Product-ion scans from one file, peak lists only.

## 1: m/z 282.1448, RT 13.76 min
<msms>
<Peak mz="60.0810" y="59"/>
<Peak mz="71.0857" y="72"/>
<Peak mz="72.0890" y="22"/>
<Peak mz="73.0649" y="54"/>
<Peak mz="78.0339" y="25"/>
<Peak mz="80.0495" y="28"/>
<Peak mz="91.0417" y="78"/>
<Peak mz="92.0451" y="34"/>
<Peak mz="118.0526" y="37"/>
<Peak mz="119.0560" y="23"/>
<Peak mz="119.0605" y="26"/>
<Peak mz="120.0639" y="21"/>
<Peak mz="134.0964" y="95"/>
<Peak mz="146.0966" y="42"/>
<Peak mz="148.0631" y="27"/>
<Peak mz="149.0587" y="24"/>
<Peak mz="149.0667" y="21"/>
<Peak mz="158.0965" y="21"/>
<Peak mz="160.1120" y="37"/>
<Peak mz="176.1435" y="583"/>
<Peak mz="184.0525" y="25"/>
<Peak mz="194.0562" y="59"/>
<Peak mz="195.0596" y="66"/>
<Peak mz="196.0608" y="111"/>
<Peak mz="197.0689" y="31"/>
<Peak mz="212.0667" y="136"/>
<Peak mz="214.0715" y="1000"/>
<Peak mz="242.0510" y="53"/>
</msms>
